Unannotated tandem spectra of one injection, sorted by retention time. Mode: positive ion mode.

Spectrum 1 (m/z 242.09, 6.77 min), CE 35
peak 110.10 / 11
peak 152.10 / 10
peak 156.15 / 10
peak 180.18 / 20
peak 189.01 / 10
peak 198.14 / 50
peak 206.91 / 15
peak 224.05 / 100
peak 224.96 / 36

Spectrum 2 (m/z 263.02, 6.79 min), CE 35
peak 84.26 / 10
peak 129.30 / 11
peak 130.16 / 11
peak 134.23 / 11
peak 147.16 / 35
peak 148.19 / 3
peak 185.23 / 9
peak 187.07 / 2
peak 188.12 / 3
peak 199.12 / 2
peak 203.13 / 3
peak 209.17 / 10
peak 217.08 / 16
peak 226.24 / 4
peak 227.05 / 38
peak 227.98 / 9
peak 245.09 / 100
peak 246.15 / 7

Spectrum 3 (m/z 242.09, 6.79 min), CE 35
peak 110.25 / 10
peak 152.21 / 8
peak 156.20 / 9
peak 180.11 / 23
peak 188.96 / 12
peak 198.17 / 48
peak 206.79 / 13
peak 224.09 / 100
peak 225.04 / 30

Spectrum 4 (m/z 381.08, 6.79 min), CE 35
peak 201.09 / 3
peak 219.15 / 4
peak 311.96 / 33
peak 313.04 / 100

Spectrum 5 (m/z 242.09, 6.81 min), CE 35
peak 110.14 / 10
peak 152.11 / 9
peak 156.09 / 7
peak 180.18 / 18
peak 189.01 / 13
peak 198.18 / 53
peak 206.79 / 13
peak 224.01 / 100
peak 224.91 / 43

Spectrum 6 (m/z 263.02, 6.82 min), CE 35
peak 84.22 / 5
peak 129.12 / 7
peak 130.18 / 24
peak 134.03 / 5
peak 147.18 / 26
peak 148.26 / 5
peak 172.26 / 3
peak 185.15 / 6
peak 199.22 / 4
peak 203.15 / 3
peak 209.13 / 8
peak 217.05 / 24
peak 227.07 / 47
peak 228.04 / 16
peak 245.04 / 100

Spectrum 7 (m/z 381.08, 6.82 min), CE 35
peak 201.01 / 3
peak 219.06 / 4
peak 312.02 / 32
peak 312.98 / 100

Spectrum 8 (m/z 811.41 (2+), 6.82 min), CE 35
peak 308.26 / 2
peak 438.96 / 2
peak 456.35 / 2
peak 665.78 / 5
peak 666.50 / 9
peak 680.14 / 41
peak 681.01 / 12
peak 722.77 / 12
peak 723.53 / 3
peak 727.86 / 2
peak 736.67 / 100
peak 737.48 / 25
peak 788.42 / 16
peak 793.20 / 6
peak 793.82 / 5
peak 794.47 / 2
peak 801.83 / 4
peak 994.40 / 3
peak 995.48 / 3
peak 1065.48 / 6
peak 1066.44 / 6
peak 1164.54 / 10
peak 1165.59 / 17
peak 1166.63 / 5
peak 1221.61 / 4
peak 1222.55 / 5
peak 1223.47 / 3

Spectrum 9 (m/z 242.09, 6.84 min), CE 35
peak 110.23 / 5
peak 152.10 / 5
peak 156.15 / 5
peak 180.14 / 10
peak 189.06 / 14
peak 198.15 / 20
peak 206.12 / 5
peak 206.82 / 13
peak 224.02 / 100
peak 224.94 / 48

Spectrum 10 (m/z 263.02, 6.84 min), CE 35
peak 84.24 / 5
peak 129.11 / 4
peak 130.14 / 16
peak 134.21 / 4
peak 147.28 / 18
peak 148.14 / 7
peak 185.17 / 13
peak 199.17 / 10
peak 200.11 / 3
peak 203.23 / 4
peak 209.22 / 6
peak 217.09 / 26
peak 227.11 / 32
peak 228.03 / 12
peak 245.06 / 100
peak 246.16 / 4

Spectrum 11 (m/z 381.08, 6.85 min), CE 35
peak 201.03 / 3
peak 219.04 / 3
peak 311.90 / 34
peak 313.05 / 100

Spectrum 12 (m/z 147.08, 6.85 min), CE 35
peak 130.08 / 100

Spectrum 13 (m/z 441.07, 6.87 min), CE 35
peak 311.96 / 20
peak 320.57 / 3
peak 343.96 / 23
peak 423.41 / 100
peak 424.25 / 4

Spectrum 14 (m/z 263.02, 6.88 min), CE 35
peak 84.17 / 3
peak 129.24 / 5
peak 130.20 / 16
peak 133.08 / 4
peak 134.10 / 4
peak 147.11 / 18
peak 148.11 / 6
peak 185.24 / 6
peak 199.19 / 7
peak 203.09 / 4
peak 209.10 / 4
peak 217.05 / 29
peak 227.15 / 21
peak 228.11 / 14
peak 245.16 / 100
peak 246.15 / 3

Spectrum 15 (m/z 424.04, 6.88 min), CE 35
peak 179.12 / 20
peak 182.29 / 26
peak 187.39 / 9
peak 201.03 / 4
peak 252.08 / 26
peak 253.52 / 25
peak 258.37 / 12
peak 272.39 / 25
peak 282.25 / 18
peak 283.85 / 15
peak 308.06 / 38
peak 320.22 / 13
peak 321.51 / 16
peak 343.99 / 100
peak 356.03 / 9
peak 360.27 / 16
peak 378.24 / 39
peak 394.63 / 22
peak 395.71 / 33
peak 406.09 / 38
peak 407.08 / 54

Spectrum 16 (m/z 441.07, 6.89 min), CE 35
peak 189.30 / 12
peak 235.33 / 4
peak 292.42 / 5
peak 294.47 / 26
peak 340.07 / 11
peak 344.16 / 17
peak 360.35 / 10
peak 385.68 / 11
peak 422.81 / 63
peak 423.75 / 100

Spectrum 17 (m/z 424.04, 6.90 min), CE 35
peak 181.78 / 11
peak 203.08 / 6
peak 214.52 / 28
peak 256.33 / 10
peak 270.46 / 10
peak 291.32 / 18
peak 311.28 / 12
peak 321.71 / 12
peak 343.72 / 100
peak 344.39 / 19
peak 360.09 / 22
peak 378.35 / 26
peak 405.31 / 14
peak 406.34 / 22

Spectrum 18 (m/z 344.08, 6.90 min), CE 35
peak 118.09 / 27
peak 132.11 / 7
peak 181.99 / 100
peak 311.02 / 13
peak 325.98 / 2

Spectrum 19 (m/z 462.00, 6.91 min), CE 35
peak 299.89 / 3
peak 382.10 / 100

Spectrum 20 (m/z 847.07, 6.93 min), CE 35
peak 355.56 / 37
peak 370.29 / 13
peak 405.18 / 12
peak 422.13 / 15
peak 424.41 / 19
peak 561.22 / 11
peak 566.48 / 15
peak 594.46 / 39
peak 629.97 / 11
peak 646.61 / 87
peak 715.62 / 39
peak 740.21 / 12
peak 774.18 / 100
peak 830.20 / 68

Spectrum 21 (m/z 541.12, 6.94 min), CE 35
peak 182.27 / 14
peak 228.11 / 5
peak 298.41 / 10
peak 299.15 / 7
peak 339.06 / 15
peak 343.85 / 100
peak 406.30 / 5
peak 425.21 / 17
peak 460.79 / 45
peak 510.84 / 16
peak 523.24 / 15

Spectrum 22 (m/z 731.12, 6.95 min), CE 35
peak 306.13 / 2
peak 308.13 / 100
peak 372.01 / 3
peak 436.92 / 4
peak 463.55 / 3
peak 514.11 / 3
peak 649.93 / 17
peak 650.65 / 51
peak 651.28 / 4
peak 677.53 / 2
peak 713.44 / 3

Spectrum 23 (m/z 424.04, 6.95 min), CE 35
peak 162.30 / 15
peak 181.94 / 19
peak 195.26 / 37
peak 198.99 / 12
peak 251.30 / 51
peak 259.22 / 55
peak 261.36 / 21
peak 284.32 / 17
peak 294.96 / 47
peak 306.23 / 10
peak 308.36 / 100
peak 343.91 / 44
peak 349.42 / 31
peak 405.20 / 15
peak 406.16 / 30

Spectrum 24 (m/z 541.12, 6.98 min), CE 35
peak 210.06 / 16
peak 210.92 / 14
peak 263.38 / 11
peak 298.49 / 14
peak 321.01 / 10
peak 327.26 / 32
peak 338.90 / 87
peak 343.64 / 92
peak 350.86 / 10
peak 423.98 / 100
peak 460.77 / 71
peak 480.31 / 9

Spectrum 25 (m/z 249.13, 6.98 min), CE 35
peak 72.22 / 3
peak 118.09 / 100

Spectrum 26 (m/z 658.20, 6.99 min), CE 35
peak 195.17 / 14
peak 196.42 / 13
peak 246.14 / 8
peak 307.94 / 17
peak 361.91 / 11
peak 375.29 / 23
peak 436.14 / 21
peak 437.19 / 24
peak 446.19 / 8
peak 448.13 / 9
peak 450.18 / 12
peak 464.08 / 83
peak 466.22 / 7
peak 467.26 / 13
peak 477.70 / 72
peak 482.14 / 38
peak 483.14 / 10
peak 496.23 / 30
peak 502.86 / 7
peak 508.26 / 17
peak 509.20 / 4
peak 543.13 / 10
peak 578.34 / 7
peak 608.37 / 37
peak 640.33 / 100

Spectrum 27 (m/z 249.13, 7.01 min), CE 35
peak 72.25 / 3
peak 118.10 / 100
peak 173.07 / 3

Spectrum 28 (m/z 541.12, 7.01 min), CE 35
peak 182.09 / 16
peak 210.23 / 8
peak 242.91 / 4
peak 262.09 / 4
peak 298.88 / 2
peak 311.27 / 9
peak 320.99 / 9
peak 339.42 / 17
peak 340.26 / 3
peak 343.81 / 74
peak 349.30 / 5
peak 379.11 / 20
peak 393.97 / 5
peak 408.97 / 10
peak 411.94 / 4
peak 423.92 / 3
peak 428.86 / 8
peak 436.85 / 5
peak 460.61 / 100
peak 461.33 / 3
peak 491.52 / 5
peak 524.08 / 16

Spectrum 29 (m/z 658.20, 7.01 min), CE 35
peak 195.12 / 6
peak 196.03 / 4
peak 252.08 / 4
peak 258.13 / 3
peak 283.68 / 4
peak 315.77 / 10
peak 339.09 / 5
peak 347.22 / 4
peak 348.18 / 5
peak 367.94 / 3
peak 380.05 / 7
peak 397.42 / 3
peak 398.26 / 3
peak 410.36 / 3
peak 416.01 / 11
peak 422.59 / 4
peak 436.93 / 14
peak 438.29 / 4
peak 447.98 / 5
peak 466.10 / 5
peak 467.28 / 5
peak 477.84 / 100
peak 482.66 / 21
peak 483.36 / 5
peak 496.05 / 4
peak 607.80 / 11
peak 629.12 / 4
peak 640.43 / 4

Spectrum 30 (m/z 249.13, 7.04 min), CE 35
peak 72.25 / 3
peak 118.23 / 100
peak 173.02 / 7

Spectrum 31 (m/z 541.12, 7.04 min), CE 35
peak 182.34 / 3
peak 210.18 / 8
peak 266.07 / 3
peak 277.30 / 3
peak 339.26 / 12
peak 343.62 / 24
peak 344.28 / 38
peak 347.05 / 8
peak 361.58 / 11
peak 378.76 / 14
peak 406.89 / 15
peak 412.16 / 10
peak 423.68 / 17
peak 427.11 / 4
peak 458.86 / 10
peak 460.67 / 100
peak 475.50 / 3
peak 510.03 / 16
peak 513.51 / 4
peak 523.01 / 2
peak 524.09 / 24

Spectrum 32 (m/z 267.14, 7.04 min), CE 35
peak 119.08 / 2
peak 133.12 / 5
peak 136.06 / 9
peak 150.14 / 100
peak 200.06 / 6
peak 238.89 / 2
peak 240.12 / 2
peak 249.16 / 9
peak 250.99 / 2
peak 257.92 / 2

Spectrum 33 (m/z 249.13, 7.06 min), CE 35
peak 72.18 / 3
peak 115.10 / 5
peak 118.09 / 100
peak 173.05 / 13
peak 231.05 / 2

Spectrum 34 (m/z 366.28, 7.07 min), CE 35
peak 115.21 / 3
peak 162.12 / 2
peak 170.21 / 2
peak 173.07 / 6
peak 179.18 / 6
peak 185.00 / 3
peak 204.08 / 6
peak 219.12 / 6
peak 237.11 / 3
peak 249.10 / 100
peak 274.04 / 4
peak 306.09 / 4
peak 318.14 / 3
peak 321.89 / 3

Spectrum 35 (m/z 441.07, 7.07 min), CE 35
peak 162.27 / 2
peak 179.14 / 4
peak 182.06 / 4
peak 208.93 / 3
peak 244.31 / 6
peak 245.17 / 5
peak 262.01 / 4
peak 263.16 / 3
peak 265.16 / 3
peak 282.97 / 3
peak 293.14 / 4
peak 302.15 / 16
peak 307.10 / 63
peak 308.12 / 4
peak 312.06 / 24
peak 320.16 / 3
peak 323.98 / 2
peak 344.07 / 13
peak 352.18 / 4
peak 358.83 / 20
peak 366.07 / 21
peak 377.17 / 100
peak 379.03 / 4
peak 381.01 / 5
peak 394.54 / 3
peak 395.19 / 5
peak 423.13 / 67
peak 423.97 / 30

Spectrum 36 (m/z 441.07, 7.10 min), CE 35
peak 130.98 / 2
peak 179.17 / 11
peak 199.15 / 2
peak 213.29 / 3
peak 243.98 / 2
peak 245.19 / 9
peak 248.99 / 3
peak 263.00 / 3
peak 287.02 / 2
peak 302.03 / 11
peak 307.00 / 62
peak 312.09 / 16
peak 324.08 / 2
peak 331.04 / 2
peak 343.78 / 19
peak 350.52 / 4
peak 359.11 / 3
peak 362.96 / 3
peak 366.09 / 19
peak 373.17 / 5
peak 377.17 / 100
peak 405.16 / 2
peak 422.94 / 28
peak 423.64 / 36
peak 432.32 / 4

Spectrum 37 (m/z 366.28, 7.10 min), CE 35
peak 172.93 / 4
peak 179.13 / 2
peak 237.15 / 3
peak 249.03 / 100
peak 348.14 / 3
peak 351.35 / 3

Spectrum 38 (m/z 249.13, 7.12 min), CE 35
peak 72.29 / 4
peak 114.54 / 2
peak 115.20 / 7
peak 117.34 / 6
peak 118.13 / 100
peak 172.62 / 7
peak 173.22 / 24
peak 175.01 / 2
peak 230.93 / 4

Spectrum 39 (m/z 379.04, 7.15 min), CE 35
peak 310.01 / 32
peak 311.03 / 100

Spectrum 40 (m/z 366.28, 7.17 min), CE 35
peak 162.09 / 2
peak 173.06 / 5
peak 203.27 / 4
peak 204.16 / 7
peak 219.14 / 2
peak 231.63 / 3
peak 237.29 / 3
peak 249.07 / 100
peak 303.03 / 3
peak 306.11 / 2
peak 322.10 / 3

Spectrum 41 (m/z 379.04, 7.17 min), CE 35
peak 310.12 / 40
peak 311.02 / 100

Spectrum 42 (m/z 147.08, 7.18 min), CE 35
peak 130.08 / 100

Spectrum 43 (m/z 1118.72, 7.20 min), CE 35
peak 1100.64 / 100

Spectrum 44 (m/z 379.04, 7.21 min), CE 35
peak 309.96 / 32
peak 310.97 / 100

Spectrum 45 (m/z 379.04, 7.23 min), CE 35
peak 310.01 / 32
peak 310.99 / 100

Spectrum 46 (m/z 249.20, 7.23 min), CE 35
peak 72.14 / 2
peak 101.27 / 4
peak 114.55 / 5
peak 115.16 / 29
peak 117.12 / 12
peak 118.13 / 84
peak 173.08 / 100
peak 175.02 / 5
peak 189.11 / 2
peak 231.02 / 9

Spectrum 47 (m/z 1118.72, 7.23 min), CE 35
peak 608.71 / 100
peak 910.79 / 85
peak 987.83 / 38
peak 1087.28 / 46

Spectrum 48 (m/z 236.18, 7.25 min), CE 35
peak 86.16 / 100
peak 87.25 / 59
peak 166.14 / 3

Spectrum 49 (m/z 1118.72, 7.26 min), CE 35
peak 850.59 / 100

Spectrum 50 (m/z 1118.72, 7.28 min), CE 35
peak 649.43 / 75
peak 677.02 / 95
peak 906.22 / 100

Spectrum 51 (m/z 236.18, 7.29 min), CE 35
peak 86.14 / 100
peak 87.26 / 58

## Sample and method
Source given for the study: Brassica oleracea var. capitata
Instrument: LTQ-FT (Thermo Fisher Scientific)
Sample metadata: organism: Brassica oleracea var. capitata; treatment: 6t compost; cultivar: YR Seisyun; tissue: leaf
Study: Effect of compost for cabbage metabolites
